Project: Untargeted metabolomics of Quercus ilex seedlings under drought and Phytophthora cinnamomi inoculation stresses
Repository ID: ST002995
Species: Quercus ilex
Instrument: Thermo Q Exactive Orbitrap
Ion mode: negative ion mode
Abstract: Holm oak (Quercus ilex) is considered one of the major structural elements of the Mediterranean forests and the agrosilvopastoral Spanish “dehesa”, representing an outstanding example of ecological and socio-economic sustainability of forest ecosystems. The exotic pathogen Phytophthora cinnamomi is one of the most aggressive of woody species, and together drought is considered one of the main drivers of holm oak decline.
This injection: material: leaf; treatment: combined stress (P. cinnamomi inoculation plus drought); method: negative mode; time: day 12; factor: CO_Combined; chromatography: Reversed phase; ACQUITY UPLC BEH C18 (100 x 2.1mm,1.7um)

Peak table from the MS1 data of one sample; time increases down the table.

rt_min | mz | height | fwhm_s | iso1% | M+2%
5.26 | 357.0614 | 4.6e6 | 3 | 19 | 4
5.26 | 371.1345 | 1.7e6 | 3 | 21 | -
5.26 | 471.0543 | 1.6e6 | 3 | 24 | -
5.26 | 549.1722 | 1.5e6 | 3 | 34 | -
5.26 | 413.1452 | 6.7e6 | 3 | 22 | 4
5.26 | 409.1351 | 5.2e6 | 3 | 17 | 3
5.27 | 259.1661 | 2.0e6 | 3 | 13 | -
5.27 | 477.1036 | 1.7e6 | 3 | 25 | -
5.27 | 617.1130 | 1.5e6 | 3 | 30 | -
5.27 | 119.0501 | 1.5e6 | 3 | - | -
5.27 | 441.1612 | 2.8e6 | 3 | 21 | -
5.27 | 231.0273 | 1.3e6 | 3 | 14 | -
5.27 | 879.2142 | 8.1e5 | 3 | 51 | 20
5.28 | 203.1289 | 5.1e6 | 3 | 10 | -
5.28 | 361.1403 | 1.2e6 | 3 | 20 | -
5.28 | 113.9887 | 6.6e6 | 9 | - | -
5.28 | 78.9590 | 2.6e6 | 13 | - | -
5.28 | 495.1509 | 1.1e6 | 3 | 32 | 106
5.29 | 605.1662 | 2.0e6 | 3 | 35 | 9
5.29 | 393.1555 | 5.6e6 | 4 | 23 | 3
5.29 | 186.1135 | 2.5e6 | 3 | 10 | -
5.29 | 607.1461 | 9.8e5 | 3 | 35 | 36
5.30 | 579.1928 | 7.8e5 | 2 | 29 | -
5.30 | 723.1713 | 7.7e5 | 3 | 36 | -
5.30 | 175.0247 | 4.7e6 | 5 | 7 | -
5.30 | 100.9335 | 2.6e6 | 4 | - | -
5.30 | 201.1132 | 2.2e6 | 3 | 12 | -
5.30 | 465.1764 | 1.2e6 | 3 | 21 | -
5.31 | 387.0908 | 4.4e6 | 3 | 16 | -
5.31 | 433.1138 | 3.8e6 | 3 | 22 | -
5.31 | 415.1245 | 2.3e6 | 3 | 20 | -
5.31 | 469.0517 | 1.5e6 | 3 | 53 | -
5.31 | 449.1088 | 1.2e6 | 3 | 23 | 39
5.31 | 273.0979 | 1.1e6 | 5 | - | -
5.31 | 499.1798 | 3.1e6 | 3 | 20 | -
5.31 | 289.0829 | 2.1e6 | 3 | 16 | -
5.31 | 561.1398 | 1.8e6 | 3 | 38 | -
5.31 | 481.1349 | 1.5e6 | 3 | 25 | -
5.31 | 357.0704 | 1.4e6 | 3 | 15 | -
5.31 | 605.1856 | 1.2e6 | 3 | 33 | -
5.31 | 559.1794 | 7.7e5 | 4 | 32 | -
5.32 | 387.0598 | 1.9e6 | 3 | 15 | -
5.32 | 491.1922 | 1.0e6 | 2 | 31 | -
5.32 | 483.1636 | 1.6e6 | 3 | 22 | -
5.32 | 589.1689 | 1.4e6 | 3 | 28 | -
5.32 | 138.0195 | 1.1e6 | 3 | - | -
5.32 | 540.1355 | 1.0e6 | 3 | 27 | -
5.33 | 521.1775 | 4.9e6 | 4 | - | -
5.33 | 112.9817 | 2.2e6 | 6 | - | -
5.33 | 513.1166 | 1.9e6 | 3 | 29 | 38
5.33 | 575.1166 | 1.8e6 | 3 | 30 | -
5.33 | 545.1273 | 1.6e6 | 3 | 25 | -
5.33 | 547.0703 | 8.9e5 | 3 | 29 | -
5.34 | 113.9887 | 7.0e6 | 3 | - | -
5.34 | 407.1345 | 1.1e6 | 3 | 26 | -
5.34 | 433.2083 | 2.8e6 | 3 | 21 | -
5.34 | 204.0665 | 1.1e6 | 3 | - | -
5.35 | 315.0720 | 1.8e6 | 3 | 16 | -
5.35 | 505.1929 | 1.5e6 | 3 | 23 | -
5.35 | 522.1809 | 1.5e6 | 4 | - | -
5.35 | 89.0244 | 1.5e6 | 96 | - | -
5.36 | 567.2081 | 5.4e6 | 3 | 29 | 7
5.36 | 521.2019 | 1.0e6 | 3 | 40 | -
5.36 | 787.2666 | 3.0e6 | 3 | 40 | 12
5.36 | 78.9590 | 2.9e6 | 7 | - | -
5.36 | 507.2079 | 2.6e6 | 3 | 23 | -
5.36 | 401.1815 | 1.5e6 | 3 | 26 | -
5.36 | 331.1220 | 9.0e5 | 3 | 25 | -
5.36 | 425.0876 | 7.4e5 | 3 | - | -
5.37 | 211.0611 | 1.7e6 | 3 | 10 | -
5.37 | 337.1267 | 8.9e6 | 3 | 17 | 2
5.37 | 164.9569 | 6.8e6 | 74 | - | -
5.37 | 549.1724 | 6.2e6 | 3 | 30 | 7
5.37 | 259.1105 | 5.3e6 | 2 | 15 | 30
5.37 | 321.1106 | 3.7e6 | 3 | 16 | -
5.37 | 551.2125 | 1.7e6 | 3 | 39 | -
5.37 | 414.0617 | 1.2e6 | 3 | 20 | -
5.37 | 142.9749 | 8.1e5 | 100 | - | -
5.37 | 509.2238 | 7.5e5 | 6 | 31 | -
5.38 | 597.2187 | 5.7e6 | 3 | 31 | 7
5.38 | 100.9335 | 4.0e6 | 7 | - | -
5.38 | 461.1665 | 3.3e6 | 3 | 22 | -
5.38 | 553.1748 | 1.7e6 | 3 | 22 | -
5.38 | 537.1591 | 1.7e6 | 3 | 20 | -
5.38 | 879.2142 | 1.6e6 | 3 | 59 | 17
5.38 | 597.1616 | 1.5e6 | 3 | 35 | -
5.38 | 643.1666 | 7.8e5 | 3 | 37 | -
5.38 | 621.0806 | 1.2e6 | 3 | 65 | -
5.38 | 793.2348 | 1.1e6 | 2 | 50 | -
5.39 | 449.1088 | 2.3e6 | 3 | 26 | 21
5.39 | 641.1354 | 1.5e6 | 3 | 36 | -
5.39 | 223.0610 | 1.0e6 | 3 | - | -
5.40 | 235.0223 | 3.2e6 | 3 | 10 | -
5.40 | 123.0450 | 1.7e6 | 3 | - | -
5.40 | 403.1607 | 1.3e6 | 3 | 18 | -
5.40 | 413.2178 | 1.2e6 | 2 | 20 | -
5.40 | 477.1030 | 1.1e6 | 3 | 22 | -
5.40 | 216.9283 | 9.8e5 | 18 | - | -
5.40 | 673.2171 | 8.5e5 | 2 | 35 | -
5.41 | 463.1720 | 8.9e5 | 3 | - | -
